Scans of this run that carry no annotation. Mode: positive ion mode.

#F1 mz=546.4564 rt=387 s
m/z (Th)            relative abundance
=======================================
121.064             13
121.102             6
133.085             5
147.077             8
150.104             6
161.117             5
164.126             9
177.110             25
181.094             7
230.163             8
247.210             6
254.142             6
271.218             8
291.226             11
292.238             10
293.106             6
317.250             6
335.254             12
337.100             32
359.204             6
403.237             19
404.237             8
480.999             6
501.355             7
529.376             100
530.376             26
531.377             11
544.240             9

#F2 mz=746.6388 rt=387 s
m/z (Th)            relative abundance
=======================================
100.991             19
121.065             22
123.081             23
131.066             25
131.084             21
133.092             29
135.102             22
141.068             23
209.148             23
233.080             20
235.149             27
275.858             23
290.192             24
295.688             24
347.193             21
541.240             20
547.325             26
589.746             20
590.519             22
605.645             22
637.595             21
645.743             27
688.514             21
722.205             28
728.760             22
729.541             34
744.305             20
744.547             100

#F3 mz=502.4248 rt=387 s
m/z (Th)            relative abundance
=======================================
91.050              7
105.067             6
127.144             6
133.085             10
136.974             7
165.088             6
177.133             7
179.101             6
183.031             6
209.124             6
213.109             7
253.132             6
262.112             6
267.159             6
278.018             6
287.173             8
290.226             7
291.238             6
292.181             7
305.143             6
335.257             10
351.769             6
359.207             59
360.210             14
416.209             6
485.345             100
486.346             19
487.358             21

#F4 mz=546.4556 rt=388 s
m/z (Th)            relative abundance
=======================================
107.088             6
133.087             12
147.079             5
149.059             6
149.122             5
177.111             17
210.119             7
221.139             11
224.927             7
239.129             8
247.203             8
253.132             6
273.221             9
291.232             12
309.186             8
321.254             6
335.255             11
336.263             6
337.108             36
338.109             11
350.208             6
359.197             7
403.230             37
404.236             6
516.327             6
529.373             100
530.376             32
531.380             13

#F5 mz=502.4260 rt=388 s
m/z (Th)            relative abundance
=======================================
133.086             15
147.082             6
164.106             6
165.091             9
177.112             17
205.014             7
209.118             6
221.140             12
247.204             6
253.141             6
261.101             9
265.164             8
291.230             13
319.275             6
323.717             6
326.973             6
335.255             9
336.256             6
359.206             55
360.206             9
362.105             7
366.138             7
379.289             6
420.711             7
485.348             100
486.354             32
490.279             6
491.741             7

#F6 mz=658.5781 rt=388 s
m/z (Th)            relative abundance
=======================================
171.086             26
188.093             23
221.135             21
243.133             22
265.158             21
274.173             26
292.235             21
298.732             25
307.210             21
309.197             21
311.164             22
317.200             21
327.203             33
330.810             30
342.218             22
365.136             53
366.138             21
375.187             22
457.180             28
459.280             29
488.766             22
501.742             21
504.807             21
626.887             22
641.480             100
642.491             41
650.314             23
656.494             83

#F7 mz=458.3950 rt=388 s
m/z (Th)            relative abundance
=======================================
121.066             11
122.067             8
127.149             8
133.086             26
133.104             8
135.079             9
146.105             8
163.073             10
164.075             8
165.094             7
173.005             7
177.110             7
189.128             8
199.127             9
206.080             9
239.147             13
291.232             18
311.087             8
315.180             100
316.187             14
318.193             8
363.307             17
369.352             8
396.342             7
427.257             8
441.323             66
442.326             30
443.326             19

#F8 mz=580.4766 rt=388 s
m/z (Th)            relative abundance
=======================================
102.068             18
105.033             19
124.076             16
133.086             22
144.074             18
149.061             26
151.039             16
163.076             96
193.085             35
261.112             16
265.162             15
267.153             18
268.863             16
306.152             19
331.204             16
334.258             16
341.098             35
369.887             16
399.143             26
463.241             22
548.843             19
569.101             16
571.900             62
572.403             48
574.382             26
577.353             22
578.356             100
578.865             34

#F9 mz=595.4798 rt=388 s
m/z (Th)            relative abundance
=======================================
105.033             27
133.091             21
149.060             61
150.064             12
162.926             12
163.074             100
164.076             20
165.085             11
193.085             24
221.119             22
221.156             13
252.175             11
258.072             12
341.103             16
342.096             16
369.139             33
483.217             11
502.816             12
504.802             11
561.353             12
562.358             11
578.899             11
579.228             17
580.216             12
586.916             14
593.266             19
593.372             30
593.916             34

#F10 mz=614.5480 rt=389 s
m/z (Th)            relative abundance
=======================================
105.071             12
133.088             33
177.113             29
221.136             19
223.153             14
266.166             12
271.263             18
291.226             18
309.191             12
319.223             28
327.201             15
329.213             13
337.106             41
395.214             14
397.253             14
415.255             15
416.260             14
453.307             14
516.301             12
524.848             13
526.991             14
595.441             29
597.459             100
598.466             59
599.463             16
599.513             13
612.470             52
612.891             12

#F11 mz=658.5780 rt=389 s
m/z (Th)            relative abundance
=======================================
133.086             43
147.121             23
160.988             21
199.124             21
247.205             21
271.263             25
277.091             22
281.220             26
289.110             22
314.169             23
337.110             25
342.762             25
365.137             66
366.130             24
413.233             23
435.317             21
454.322             25
459.280             29
576.038             21
611.343             25
622.851             27
625.827             22
627.907             24
639.464             27
641.487             46
642.485             74
656.406             22
656.489             100

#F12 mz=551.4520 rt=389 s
m/z (Th)            relative abundance
=======================================
102.069             29
133.086             37
221.138             60
233.110             29
265.163             38
271.269             29
314.254             27
320.751             31
331.186             28
338.112             50
339.109             34
364.777             29
398.240             29
439.758             30
450.776             40
478.169             31
505.727             28
517.310             28
527.968             28
541.364             28
542.882             100
543.381             88
543.897             46
547.831             29
548.870             28
549.005             44
549.365             34
549.891             77

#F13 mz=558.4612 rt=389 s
m/z (Th)            relative abundance
=======================================
133.085             19
157.092             13
200.127             15
218.092             13
222.047             13
233.080             13
259.156             18
262.105             15
265.166             12
279.226             12
318.203             21
458.779             14
459.691             13
468.691             14
507.363             16
536.288             15
541.290             13
549.889             40
550.396             44
550.931             13
552.010             13
552.372             30
552.867             22
554.872             14
555.331             13
556.350             100
556.439             16
556.854             18

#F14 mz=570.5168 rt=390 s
m/z (Th)            relative abundance
=======================================
123.947             11
133.085             33
134.094             12
149.064             11
161.112             16
166.088             12
177.113             26
199.130             27
221.141             17
265.165             16
266.170             11
270.839             13
271.265             17
315.290             14
328.200             11
371.229             63
372.236             23
439.233             11
480.785             11
523.342             12
538.329             24
550.730             11
551.414             11
552.406             19
553.426             100
554.436             33
555.441             21
568.442             42

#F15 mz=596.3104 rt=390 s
m/z (Th)            relative abundance
=======================================
97.101              8
105.033             41
133.086             8
141.069             7
144.076             8
149.059             90
150.066             17
163.076             100
164.081             13
165.085             8
168.106             8
193.086             41
194.091             9
195.094             7
221.118             44
222.123             7
253.221             7
257.191             9
265.161             16
315.291             9
325.117             7
341.102             41
342.100             10
343.108             13
353.216             11
369.131             29
399.141             20
593.366             13

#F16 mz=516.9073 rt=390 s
m/z (Th)            relative abundance
=======================================
133.084             15
134.093             9
199.127             6
221.139             12
342.764             6
411.295             6
414.760             9
415.263             11
417.241             15
418.239             8
428.769             6
436.774             6
459.282             7
487.300             22
488.067             7
496.864             6
505.867             77
506.154             8
506.365             41
506.869             17
507.367             9
508.340             48
508.843             19
509.337             15
514.373             100
514.880             52
515.303             9
515.380             31

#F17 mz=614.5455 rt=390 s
m/z (Th)            relative abundance
=======================================
111.119             18
134.090             16
162.115             16
179.003             18
189.133             17
221.137             50
241.153             16
243.100             18
265.161             16
271.267             16
279.206             18
337.104             54
338.103             22
353.219             23
415.255             56
416.256             17
465.391             19
509.395             17
533.850             18
559.683             18
565.190             18
587.195             18
593.849             18
595.434             16
597.456             100
598.457             24
605.380             18
612.468             65

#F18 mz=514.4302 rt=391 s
m/z (Th)            relative abundance
=======================================
102.067             9
133.087             19
155.107             9
212.045             8
222.153             8
271.266             11
295.702             8
298.155             9
315.284             11
321.179             9
417.247             10
431.327             10
440.263             8
477.717             9
495.806             9
498.283             11
505.862             100
506.368             52
506.866             28
507.372             9
508.340             39
508.845             18
509.342             12
512.326             38
512.409             9
512.627             8
512.822             28
512.879             9

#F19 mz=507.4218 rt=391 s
m/z (Th)            relative abundance
=======================================
124.078             17
133.085             72
177.114             25
208.140             16
221.135             27
232.128             16
251.083             16
254.141             16
265.160             17
274.180             23
276.155             16
287.088             18
294.704             16
298.165             16
377.215             19
414.757             25
417.236             21
417.743             23
429.316             55
430.325             63
431.327             19
498.856             74
499.359             63
499.851             22
501.345             21
504.981             17
505.310             37
505.865             100

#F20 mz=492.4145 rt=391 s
m/z (Th)            relative abundance
=======================================
133.086             24
177.112             11
199.132             8
232.131             7
240.119             9
265.162             16
279.217             6
289.159             7
298.740             8
309.191             10
315.284             7
321.118             6
384.229             7
387.291             6
392.748             12
395.229             12
475.842             7
481.283             6
483.851             100
484.351             64
484.851             22
485.351             10
485.865             14
486.326             54
486.830             32
487.326             16
490.310             36
490.816             16

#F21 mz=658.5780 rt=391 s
m/z (Th)            relative abundance
=======================================
117.069             12
133.085             37
159.082             15
177.112             19
186.105             13
188.104             15
221.136             15
222.148             18
265.165             14
285.245             13
289.155             12
315.290             28
316.281             12
323.227             12
327.191             13
337.099             13
345.761             12
353.210             16
375.738             15
378.243             12
459.277             12
636.822             12
640.465             14
641.481             100
642.484             39
656.092             13
656.491             70
656.960             13

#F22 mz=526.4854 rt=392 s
m/z (Th)            relative abundance
=======================================
113.136             10
133.085             36
177.111             29
199.088             8
199.124             8
221.137             31
227.126             10
243.156             8
265.170             8
271.260             13
301.218             8
315.287             10
316.291             10
327.202             52
328.205             20
333.180             13
428.256             12
430.246             9
436.774             9
463.356             10
491.387             11
494.808             14
507.395             31
508.391             13
509.403             100
510.407             38
511.413             9
524.412             21

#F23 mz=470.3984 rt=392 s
m/z (Th)            relative abundance
=======================================
102.067             4
133.086             15
221.138             7
229.061             4
232.131             5
315.284             6
362.223             14
370.740             20
373.215             12
412.284             4
443.259             5
451.344             4
452.381             4
453.326             6
456.980             4
461.838             100
462.339             31
462.841             10
463.261             4
464.314             52
464.817             24
465.312             5
465.323             9
467.766             4
468.298             18
468.391             10
468.802             14

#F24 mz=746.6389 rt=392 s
m/z (Th)            relative abundance
=======================================
117.088             21
131.068             16
133.085             22
134.087             17
155.102             14
177.029             14
189.128             14
221.139             24
265.161             21
271.268             25
302.178             16
309.200             22
315.288             17
337.109             22
353.210             22
362.730             17
428.220             14
484.376             15
487.777             18
547.334             27
563.075             14
630.786             14
641.486             15
720.641             14
729.530             100
730.532             49
731.531             25
744.544             20

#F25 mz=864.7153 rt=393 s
m/z (Th)            relative abundance
=======================================
89.062              34
133.085             99
161.130             30
177.111             38
189.095             30
207.137             28
217.112             34
221.138             27
233.023             31
257.175             27
267.174             28
365.150             28
366.165             27
367.174             28
381.246             32
391.253             28
465.319             42
501.346             31
621.746             27
657.228             32
708.127             30
715.521             28
836.195             28
847.586             100
848.596             31
850.537             28
861.606             48
862.667             38

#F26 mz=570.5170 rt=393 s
m/z (Th)            relative abundance
=======================================
102.065             6
111.115             8
131.066             6
134.094             6
177.112             12
183.208             7
195.113             6
205.028             6
210.122             7
231.136             6
265.166             11
271.265             12
278.828             6
309.194             8
315.293             14
337.102             8
353.226             7
371.229             41
467.177             6
472.833             6
473.281             6
480.801             8
509.405             7
536.859             6
553.431             100
554.436             27
555.439             15
568.444             18

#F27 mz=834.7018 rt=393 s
m/z (Th)            relative abundance
=======================================
93.075              12
129.070             11
133.086             19
141.069             19
157.099             11
159.107             11
175.096             11
177.113             43
217.074             11
221.147             11
315.288             19
316.298             16
341.222             12
378.332             11
414.168             11
428.277             11
529.321             12
586.290             12
591.351             11
597.283             12
627.290             11
635.383             12
723.393             11
817.590             100
818.595             38
819.594             14
822.619             12
832.604             16

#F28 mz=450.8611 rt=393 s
m/z (Th)            relative abundance
=======================================
133.085             23
177.113             16
199.126             17
221.134             18
242.111             13
265.167             20
271.266             18
279.845             12
296.205             13
299.234             12
340.215             16
351.199             37
362.216             17
371.228             14
391.052             11
421.260             15
431.313             33
431.817             12
439.827             49
440.325             62
440.830             24
442.303             100
442.805             74
443.278             19
443.309             14
448.333             56
448.839             37

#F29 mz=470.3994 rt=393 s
m/z (Th)            relative abundance
=======================================
107.074             9
133.088             14
159.097             9
177.090             9
177.111             12
233.074             13
257.185             10
265.937             10
328.265             11
362.224             10
364.782             15
365.135             10
370.733             22
371.238             25
373.208             40
373.725             15
427.151             10
450.281             9
451.364             17
452.361             10
453.331             16
461.838             80
462.338             100
463.339             14
464.318             29
464.816             34
468.290             10
468.390             45

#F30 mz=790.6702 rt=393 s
m/z (Th)            relative abundance
=======================================
113.060             9
133.086             35
177.110             24
178.115             13
183.217             16
219.135             9
221.138             15
265.162             15
266.168             10
271.261             11
309.199             10
313.983             9
315.285             14
346.827             9
353.219             9
365.135             10
441.265             14
450.277             9
491.383             9
576.639             9
591.358             13
610.238             9
729.936             12
773.563             100
774.568             44
775.575             32
786.754             9
788.564             9

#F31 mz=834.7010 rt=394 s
m/z (Th)            relative abundance
=======================================
114.102             17
130.077             19
133.086             65
134.090             19
159.097             17
177.112             68
205.148             16
207.052             23
219.141             17
227.199             19
233.171             20
245.137             18
343.223             17
367.143             18
375.226             17
383.213             22
491.402             20
514.209             19
549.318             17
579.435             17
641.487             17
642.630             17
667.497             18
720.807             17
749.892             17
799.585             17
817.587             100
818.594             67

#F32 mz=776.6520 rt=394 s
m/z (Th)            relative abundance
=======================================
133.087             86
163.084             27
169.195             29
175.096             27
177.111             57
203.021             24
213.225             42
221.138             28
222.124             26
234.963             26
257.247             64
265.161             37
271.268             33
284.179             42
309.200             34
353.214             31
389.329             45
397.244             47
459.014             25
591.362             32
613.529             26
715.537             26
759.543             100
760.544             89
761.559             38
771.019             29
773.569             98
774.560             79

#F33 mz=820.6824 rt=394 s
m/z (Th)            relative abundance
=======================================
121.082             32
133.082             63
135.088             34
199.127             34
207.020             31
251.077             32
266.167             32
273.187             37
309.189             38
316.295             34
333.313             40
353.204             50
353.228             35
353.961             37
403.107             38
428.232             44
485.289             44
495.983             35
556.288             34
588.665             43
606.281             32
636.692             32
684.914             35
735.302             35
803.579             85
804.573             50
817.595             87
818.597             100

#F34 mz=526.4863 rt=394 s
m/z (Th)            relative abundance
=======================================
133.085             38
163.147             7
177.112             21
189.039             9
199.125             11
210.122             7
221.137             14
227.244             10
239.149             10
265.169             17
271.260             8
283.175             9
309.731             8
327.202             38
328.202             17
333.313             7
344.162             8
405.730             8
415.281             7
428.257             13
437.262             12
507.393             13
508.381             8
509.347             8
509.404             100
510.409             14
511.403             9
524.416             13

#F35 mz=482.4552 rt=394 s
m/z (Th)            relative abundance
=======================================
113.131             19
133.087             21
141.116             11
144.081             13
173.081             8
175.097             10
177.111             40
183.211             13
199.128             13
221.140             24
239.150             9
265.160             8
283.175             74
284.177             29
315.281             9
362.223             11
384.238             10
384.736             8
415.254             9
450.782             13
451.286             13
463.359             13
464.370             9
465.379             100
466.378             53
467.389             13
479.220             9
480.380             15

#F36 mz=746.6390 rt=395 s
m/z (Th)            relative abundance
=======================================
89.058              9
117.092             9
127.148             9
133.086             16
161.114             7
177.113             25
183.206             8
221.136             16
254.926             6
265.163             8
271.262             9
309.189             8
315.289             18
316.287             6
353.216             12
357.159             7
393.198             6
397.245             14
415.253             7
459.275             10
547.345             7
717.852             8
729.536             100
730.538             52
730.646             8
731.542             12
732.546             6
744.539             6

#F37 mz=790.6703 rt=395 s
m/z (Th)            relative abundance
=======================================
107.090             10
131.077             10
133.084             18
141.114             11
177.059             10
177.114             14
183.210             17
219.215             11
222.136             15
231.051             11
265.161             19
283.171             10
310.200             10
366.024             11
420.002             12
444.818             10
456.143             10
457.210             10
475.297             11
592.358             16
641.596             12
661.286             10
683.334             10
773.556             100
774.561             33
775.579             22
785.587             10
788.068             12

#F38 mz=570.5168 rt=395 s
m/z (Th)            relative abundance
=======================================
133.085             12
134.087             5
145.018             4
177.111             20
205.142             4
221.138             10
243.155             4
265.162             8
271.266             10
283.171             5
301.146             4
315.288             7
316.286             4
337.110             4
353.215             4
371.227             35
372.230             9
373.235             4
397.238             5
465.377             9
538.334             9
538.898             4
550.843             4
553.430             100
554.438             39
555.433             10
556.435             5
568.973             5

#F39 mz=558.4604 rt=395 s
m/z (Th)            relative abundance
=======================================
102.065             9
122.066             10
124.081             16
132.076             9
133.084             47
177.110             15
271.266             11
289.162             12
298.746             9
320.760             9
333.185             10
372.700             10
450.275             10
458.784             19
461.215             9
461.769             12
523.388             10
549.890             100
550.390             71
550.894             13
551.398             19
552.369             46
552.869             26
555.434             13
556.133             9
556.432             11

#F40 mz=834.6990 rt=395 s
m/z (Th)            relative abundance
=======================================
112.081             22
117.092             21
133.084             32
179.093             18
183.215             17
221.064             18
221.142             16
223.156             19
265.162             19
267.180             17
278.938             22
315.296             19
335.833             14
347.019             16
367.204             17
397.241             16
476.948             17
528.229             19
539.179             14
635.390             19
649.457             14
743.096             19
752.513             24
817.592             100
818.593             51
819.583             16
831.514             17
832.467             22

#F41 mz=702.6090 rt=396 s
m/z (Th)            relative abundance
=======================================
127.153             7
133.086             15
177.112             16
183.210             13
216.120             6
219.120             6
221.094             6
221.138             12
223.150             7
239.150             9
265.162             11
271.264             11
272.270             7
309.190             8
315.203             6
315.292             21
353.219             11
365.134             67
415.253             6
459.288             8
465.379             8
503.306             21
504.300             8
641.470             8
685.509             100
686.513             53
687.521             16
700.510             8

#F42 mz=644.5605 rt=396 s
m/z (Th)            relative abundance
=======================================
117.090             8
133.087             20
134.090             6
161.116             6
177.110             22
178.112             6
221.138             21
257.245             13
265.163             14
267.008             5
301.272             14
315.297             9
316.291             6
365.133             8
367.155             4
371.219             6
389.323             6
397.240             6
416.254             5
441.265             6
459.281             30
460.282             14
495.390             5
627.470             100
628.472             38
629.471             7
641.478             15
642.494             8

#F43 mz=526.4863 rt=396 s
m/z (Th)            relative abundance
=======================================
113.130             4
117.088             4
133.087             20
174.076             3
177.111             18
183.206             4
199.125             5
218.107             4
221.138             13
233.067             4
243.153             4
245.136             4
254.143             4
271.264             12
309.192             4
315.294             11
327.200             34
328.207             3
353.204             6
353.232             4
428.266             6
436.777             4
437.268             7
494.311             4
505.312             7
509.405             100
510.406             30
511.409             5

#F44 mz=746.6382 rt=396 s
m/z (Th)            relative abundance
=======================================
125.135             11
133.086             15
134.089             10
141.168             10
177.110             15
219.124             21
221.142             22
229.142             10
265.166             14
266.157             10
271.262             25
272.267             10
309.185             12
323.192             10
340.895             10
359.310             12
365.137             15
441.262             12
475.820             11
479.666             10
485.302             15
541.245             11
547.340             28
569.329             10
597.448             13
729.533             100
730.539             56
731.534             27

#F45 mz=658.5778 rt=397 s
m/z (Th)            relative abundance
=======================================
117.050             4
133.040             12
177.050             18
178.053             5
183.146             6
221.061             9
223.078             5
227.154             3
265.069             6
271.169             11
272.170             5
309.081             7
315.175             11
353.094             7
354.100             4
359.180             4
371.092             4
397.103             4
415.097             7
416.099             4
459.117             29
460.122             11
561.201             5
597.235             3
626.678             5
641.255             100
642.258             33
643.259             12

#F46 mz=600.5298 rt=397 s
m/z (Th)            relative abundance
=======================================
117.051             5
133.039             21
161.061             4
177.049             17
178.050             4
188.037             5
213.145             6
221.059             23
257.156             18
265.069             7
266.073             6
301.166             8
309.085             5
316.179             5
327.088             6
353.092             7
365.003             12
371.092             7
389.185             4
397.102             4
415.106             20
416.111             7
539.225             4
583.233             100
584.240             32
585.241             9
597.249             6
598.254             8

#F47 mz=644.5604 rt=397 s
m/z (Th)            relative abundance
=======================================
117.052             24
133.039             72
175.034             24
177.048             39
178.051             18
183.144             19
199.952             14
221.061             42
223.074             20
239.112             17
257.162             16
265.070             26
271.165             20
315.177             17
316.172             18
366.010             15
429.218             16
441.105             16
459.115             33
460.126             22
471.887             15
583.233             14
627.239             100
628.247             54
629.252             21
637.714             38
641.250             29
642.267             47

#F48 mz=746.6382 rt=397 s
m/z (Th)            relative abundance
=======================================
133.039             31
177.048             19
183.139             21
201.945             11
221.057             22
257.732             10
265.073             11
271.171             10
315.180             9
316.175             12
353.094             17
364.895             10
425.042             10
441.106             16
465.214             14
507.750             10
538.070             9
547.135             21
597.273             12
614.685             10
642.272             9
685.286             9
729.279             100
730.282             28
731.270             14
732.277             10
743.116             9
744.399             11

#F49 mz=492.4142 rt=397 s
m/z (Th)            relative abundance
=======================================
102.030             6
117.053             6
133.039             17
177.048             15
221.062             7
254.051             6
265.073             6
271.169             7
298.064             6
315.177             5
333.072             6
343.145             6
384.097             13
385.104             6
393.111             10
395.088             16
396.089             5
483.678             100
484.179             45
484.679             22
485.181             6
486.155             45
486.653             26
487.151             12
489.196             7

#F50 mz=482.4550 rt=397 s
m/z (Th)            relative abundance
=======================================
111.079             6
113.091             7
124.038             16
127.102             8
133.039             24
155.045             13
177.049             43
183.146             7
199.054             16
221.059             41
239.059             6
243.065             12
265.071             14
271.172             19
283.075             63
284.077             14
285.078             8
315.180             10
353.094             6
362.093             7
384.099             25
385.097             9
397.104             10
450.128             6
461.109             7
463.197             7
465.213             100
466.217             34

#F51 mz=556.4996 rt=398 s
m/z (Th)            relative abundance
=======================================
113.094             5
133.038             23
177.048             36
183.143             3
199.054             4
213.144             5
221.060             17
239.067             5
257.155             19
265.069             7
301.166             16
309.081             4
327.084             5
371.096             25
372.099             6
451.205             5
539.224             100
540.226             33
541.230             10
549.691             4
553.236             9
554.231             7

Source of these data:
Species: Homo sapiens
MS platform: maXis
Material: skin swab
Title: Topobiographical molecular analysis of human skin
